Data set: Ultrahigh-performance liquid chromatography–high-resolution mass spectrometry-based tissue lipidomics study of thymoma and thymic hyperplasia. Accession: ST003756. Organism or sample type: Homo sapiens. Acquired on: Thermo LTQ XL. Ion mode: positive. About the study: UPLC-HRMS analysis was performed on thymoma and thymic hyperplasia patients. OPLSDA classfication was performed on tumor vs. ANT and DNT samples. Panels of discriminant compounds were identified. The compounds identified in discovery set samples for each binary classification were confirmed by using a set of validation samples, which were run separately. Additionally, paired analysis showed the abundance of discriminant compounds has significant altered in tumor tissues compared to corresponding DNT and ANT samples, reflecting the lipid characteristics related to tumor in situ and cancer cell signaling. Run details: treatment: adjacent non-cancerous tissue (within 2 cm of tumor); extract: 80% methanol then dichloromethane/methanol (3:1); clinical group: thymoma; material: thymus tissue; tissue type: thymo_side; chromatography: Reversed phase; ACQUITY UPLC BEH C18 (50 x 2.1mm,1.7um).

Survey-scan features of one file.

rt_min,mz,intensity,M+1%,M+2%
8.17,814.557,1.4e4,47,-
8.17,508.580,1.2e4,49,-
8.17,183.645,8.5e3,-,-
8.17,183.896,3.9e3,-,-
8.17,413.382,3.9e3,-,-
8.17,749.533,3.4e3,-,-
8.18,608.524,4.4e4,32,8
8.18,200.014,1.0e4,-,-
8.18,780.588,9.1e3,75,-
8.18,753.588,4.4e3,-,-
8.18,429.374,3.9e3,-,-
8.18,730.538,3.7e3,-,-
8.18,190.106,3.1e3,-,-
8.20,734.539,2.6e4,-,-
8.20,760.552,1.9e4,-,-
8.20,734.698,6.0e3,-,-
8.20,384.365,5.4e3,-,-
8.20,850.536,4.9e3,-,-
8.20,734.440,4.6e3,-,-
8.22,760.634,1.5e4,-,-
8.22,735.527,7.3e3,-,-
8.22,734.663,6.2e3,-,-
8.23,792.552,4.1e4,44,11
8.23,664.462,5.4e3,65,-
8.23,613.478,4.4e3,-,-
8.23,160.181,3.9e3,-,-
8.23,352.321,3.7e3,-,-
8.23,100.075,3.4e3,-,-
8.25,768.552,1.8e4,40,-
8.25,761.523,1.0e4,-,-
8.25,338.335,9.0e3,-,-
8.25,664.456,8.8e3,-,-
8.25,565.538,7.9e3,-,-
8.25,966.485,5.7e3,-,-
8.25,738.588,4.9e3,-,-
8.25,916.545,4.6e3,-,-
8.25,757.593,3.1e3,-,-
8.26,760.537,2.4e4,-,-
8.26,735.546,1.2e4,-,-
8.26,399.769,1.1e4,-,-
8.26,761.645,1.1e4,-,-
8.26,429.551,7.6e3,-,-
8.26,385.340,6.6e3,-,-
8.26,273.494,6.2e3,-,-
8.26,734.484,5.6e3,-,-
8.26,429.428,4.6e3,-,-
8.26,760.790,4.5e3,-,-
8.26,384.376,3.3e3,-,-
8.28,760.734,8.8e3,-,-
8.28,338.328,7.1e3,-,-
8.28,944.539,5.5e3,-,-
8.28,761.364,3.9e3,-,-
8.28,761.411,3.4e3,-,-
8.30,762.618,1.1e4,-,-
8.30,789.667,1.1e4,-,-
8.30,221.060,7.0e3,-,-
8.30,190.400,6.5e3,-,-
8.30,799.543,5.6e3,-,-
8.30,760.816,5.6e3,-,-
8.30,760.387,5.2e3,154,-
8.30,385.360,4.9e3,-,-
8.30,760.895,4.6e3,-,-
8.30,763.032,4.0e3,-,-
8.31,761.547,2.2e4,31,-
8.31,564.534,2.1e4,-,-
8.31,283.742,2.1e4,-,-
8.31,761.656,1.4e4,-,-
8.31,810.678,1.1e4,-,-
8.31,810.521,8.8e3,-,-
8.31,844.535,8.5e3,64,-
8.31,1143.925,8.1e3,49,-
8.31,761.489,7.2e3,-,-
8.31,760.799,5.4e3,-,-
8.31,760.807,5.3e3,-,-
8.31,779.558,5.2e3,-,-
8.33,761.563,3.5e4,-,-
8.33,198.146,1.7e4,-,-
8.33,190.149,1.5e4,-,-
8.33,200.019,1.3e4,-,-
8.33,810.537,1.0e4,43,-
8.33,810.505,9.6e3,-,-
8.33,400.272,7.9e3,-,-
8.33,848.557,7.7e3,65,-
8.33,152.071,7.5e3,-,-
8.33,810.689,7.0e3,-,-
8.33,731.629,6.4e3,-,-
8.33,930.605,6.2e3,-,-
8.33,838.558,5.4e3,-,-
8.33,917.549,4.8e3,-,-
8.33,618.560,4.8e3,-,-
8.33,339.333,4.7e3,-,-
8.33,771.574,4.5e3,-,-
8.33,994.556,4.0e3,-,-
8.33,721.645,3.6e3,-,-
8.33,279.093,3.4e3,-,-
8.33,190.274,3.2e3,-,-
8.34,760.694,1.6e4,39,-
8.34,760.474,1.3e4,44,-
8.34,876.553,1.0e4,65,-
8.34,820.619,1.0e4,-,-
